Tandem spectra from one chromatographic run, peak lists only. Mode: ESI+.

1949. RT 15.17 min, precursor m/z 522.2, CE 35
mz <- c(189.9, 301.3, 324.4, 325.1, 342.5, 343.2, 346.0, 360.2, 424.1, 425.6, 486.5, 501.5, 504.1, 504.8)
intensity <- c(11, 22, 39, 100, 88, 12, 13, 18, 39, 13, 27, 15, 74, 41)

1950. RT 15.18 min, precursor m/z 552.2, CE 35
mz <- c(245.1, 285.2, 326.0, 340.2, 360.1, 390.0, 432.1, 436.3, 454.1, 485.2, 506.2, 516.4, 527.7, 533.4)
intensity <- c(48, 28, 29, 29, 35, 49, 47, 53, 58, 42, 34, 73, 27, 100)

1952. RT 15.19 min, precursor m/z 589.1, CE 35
mz <- c(277.0, 307.0, 318.9, 336.9, 366.9, 373.1, 391.0, 397.0, 409.1, 427.0, 570.9)
intensity <- c(14, 19, 3, 8, 20, 3, 13, 23, 60, 100, 7)

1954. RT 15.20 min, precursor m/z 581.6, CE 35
mz <- c(239.2, 269.2, 298.9, 377.3, 389.2, 399.1, 407.1, 409.0, 410.2, 412.2, 447.1, 555.1, 563.4, 573.0)
intensity <- c(72, 37, 40, 66, 99, 75, 100, 32, 46, 29, 96, 39, 42, 49)

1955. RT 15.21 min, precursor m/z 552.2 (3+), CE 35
mz <- c(198.2, 208.0, 311.5, 337.1, 354.9, 360.2, 372.1, 376.0, 436.5, 461.2, 507.9, 533.7, 534.8, 589.1)
intensity <- c(50, 36, 31, 33, 41, 100, 37, 62, 40, 41, 58, 61, 37, 34)

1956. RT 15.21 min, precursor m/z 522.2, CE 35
mz <- c(253.1, 312.2, 324.9, 328.7, 342.7, 343.4, 424.2, 439.2, 468.4, 486.2, 487.3, 503.1, 504.6, 521.9)
intensity <- c(13, 18, 100, 15, 79, 23, 43, 17, 9, 72, 13, 10, 62, 13)

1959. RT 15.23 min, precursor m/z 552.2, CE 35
mz <- c(255.5, 258.8, 279.1, 327.3, 344.0, 370.7, 378.1, 406.9, 423.8, 435.8, 453.9, 472.1, 519.5, 533.3)
intensity <- c(30, 21, 32, 27, 28, 55, 27, 30, 25, 22, 88, 31, 30, 100)

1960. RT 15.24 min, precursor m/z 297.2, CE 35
mz <- c(175.1, 207.1, 221.1, 239.2, 279.2)
intensity <- c(5, 7, 22, 11, 100)

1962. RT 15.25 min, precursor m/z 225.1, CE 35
mz <- c(104.9, 121.1, 147.0, 151.0, 165.0, 167.0, 179.0, 181.1, 183.1, 184.0, 189.1, 197.2, 207.0, 209.1)
intensity <- c(17, 11, 22, 6, 14, 6, 32, 9, 9, 10, 22, 19, 100, 24)

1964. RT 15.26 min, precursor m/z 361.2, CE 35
mz <- c(181.0, 199.1, 213.1, 231.2, 271.0, 273.1, 301.2, 314.9, 317.2, 324.8, 325.9, 342.5, 343.2, 343.9)
intensity <- c(23, 34, 13, 50, 32, 11, 14, 14, 21, 53, 73, 100, 60, 47)

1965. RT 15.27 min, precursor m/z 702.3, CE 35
mz <- c(433.6, 461.2, 509.8, 535.1, 536.2, 553.5, 590.2, 626.2, 640.5, 657.9, 684.7)
intensity <- c(8, 10, 8, 29, 100, 14, 12, 7, 10, 43, 15)

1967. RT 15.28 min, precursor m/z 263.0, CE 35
mz <- c(131.1, 148.4, 162.9, 173.0, 187.2, 203.2, 207.0, 216.0, 217.0, 219.1, 235.0, 244.2, 245.1, 254.0)
intensity <- c(11, 6, 7, 12, 8, 13, 10, 6, 100, 6, 67, 10, 76, 7)

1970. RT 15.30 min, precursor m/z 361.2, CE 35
mz <- c(127.1, 156.9, 181.1, 199.1, 227.0, 271.1, 288.6, 298.2, 308.2, 315.0, 324.8, 325.8, 342.7, 343.6)
intensity <- c(7, 7, 9, 22, 6, 24, 12, 6, 6, 11, 32, 23, 100, 37)

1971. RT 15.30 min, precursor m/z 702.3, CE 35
mz <- c(405.7, 491.9, 511.8, 512.4, 536.0, 640.1, 685.5)
intensity <- c(8, 23, 37, 7, 100, 35, 12)

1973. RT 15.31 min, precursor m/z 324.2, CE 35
mz <- c(212.1, 268.1)
intensity <- c(3, 100)

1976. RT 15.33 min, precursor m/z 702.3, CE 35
mz <- c(359.4, 496.4, 511.0, 512.3, 535.0, 536.2, 540.4, 656.1, 683.7, 684.4)
intensity <- c(17, 15, 22, 31, 54, 100, 16, 16, 73, 13)

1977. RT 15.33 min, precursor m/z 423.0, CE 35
mz <- c(231.0, 317.0, 333.0, 335.2, 337.2, 345.0, 347.1, 359.3, 363.1, 379.1, 387.1, 390.9, 404.5, 405.1)
intensity <- c(6, 22, 5, 4, 4, 6, 5, 5, 15, 27, 6, 4, 10, 100)

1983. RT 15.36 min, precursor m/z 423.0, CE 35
mz <- c(147.1, 261.0, 317.2, 319.0, 330.8, 333.1, 335.0, 361.2, 363.0, 377.1, 379.2, 387.1, 391.2, 404.9)
intensity <- c(4, 4, 8, 6, 7, 6, 6, 8, 11, 7, 15, 7, 4, 100)

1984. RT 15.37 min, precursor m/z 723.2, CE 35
mz <- c(441.2, 512.7, 515.1, 525.5, 531.0, 543.3, 622.6, 704.7)
intensity <- c(36, 9, 10, 49, 100, 10, 22, 32)

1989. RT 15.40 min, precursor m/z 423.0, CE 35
mz <- c(231.0, 261.0, 282.4, 291.2, 317.2, 333.1, 335.0, 361.1, 363.0, 379.2, 386.9, 393.1, 404.5, 405.2)
intensity <- c(16, 7, 5, 5, 11, 8, 11, 12, 15, 22, 7, 6, 28, 100)

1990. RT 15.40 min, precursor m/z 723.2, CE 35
mz <- c(321.0, 364.8, 368.8, 381.3, 411.3, 513.8, 531.1, 561.0, 639.3, 686.8)
intensity <- c(34, 28, 32, 38, 30, 54, 100, 24, 32, 56)

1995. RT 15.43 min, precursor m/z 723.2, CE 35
mz <- c(308.5, 410.9, 531.2, 541.9, 590.8, 615.0)
intensity <- c(24, 54, 94, 69, 68, 100)

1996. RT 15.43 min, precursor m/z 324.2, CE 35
mz <- c(212.1, 268.1)
intensity <- c(3, 100)

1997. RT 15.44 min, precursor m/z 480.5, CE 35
mz <- c(287.2, 304.2, 305.2, 319.0, 335.9, 365.3, 376.0, 382.1, 384.0, 413.7, 443.9, 461.5, 462.2, 463.2)
intensity <- c(15, 12, 12, 9, 9, 16, 18, 28, 39, 15, 30, 46, 100, 44)

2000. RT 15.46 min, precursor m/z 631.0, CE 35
mz <- c(394.8, 426.6, 439.0, 472.5, 532.9)
intensity <- c(3, 2, 100, 2, 4)

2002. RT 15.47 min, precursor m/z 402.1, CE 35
mz <- c(138.9, 186.8, 205.0, 223.0, 259.2, 295.0, 310.3, 312.2, 339.3, 340.3, 367.0, 383.5, 384.4, 385.2)
intensity <- c(22, 14, 64, 11, 10, 13, 12, 13, 13, 100, 34, 16, 55, 19)

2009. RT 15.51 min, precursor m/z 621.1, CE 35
mz <- c(237.0, 385.1, 396.8, 409.0, 411.1, 414.1, 427.0, 429.0, 440.4, 445.0, 455.3, 489.1, 501.1, 587.0)
intensity <- c(4, 5, 3, 6, 3, 4, 14, 100, 3, 10, 7, 4, 5, 7)

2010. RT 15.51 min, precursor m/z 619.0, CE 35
mz <- c(318.9, 359.2, 409.0, 427.0, 439.0, 489.2, 600.4, 601.0)
intensity <- c(3, 7, 2, 100, 17, 4, 2, 2)

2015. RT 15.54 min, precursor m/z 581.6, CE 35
mz <- c(239.3, 268.9, 389.1, 400.1, 419.0, 429.2, 450.5, 451.2, 483.0, 561.2, 563.4, 564.4, 573.4, 574.3)
intensity <- c(50, 31, 96, 38, 31, 39, 36, 34, 52, 64, 34, 37, 100, 28)

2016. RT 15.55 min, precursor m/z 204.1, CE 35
mz <- c(59.8, 95.9, 113.9, 126.0, 127.0, 138.1, 144.1, 145.0, 156.1, 162.2, 168.0, 183.0, 186.1, 187.0)
intensity <- c(31, 19, 56, 60, 18, 33, 51, 37, 18, 20, 88, 18, 100, 25)

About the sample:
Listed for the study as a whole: Petroselinum crispum, blank sample
Acquired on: LTQ-FT (Thermo Fisher Scientific)
Sample: cultivar: Paramount; treatment: greenhouse grown, 15N labeled; organism: Petroselinum crispum
Project: LC-MS analysis of parsley
Repository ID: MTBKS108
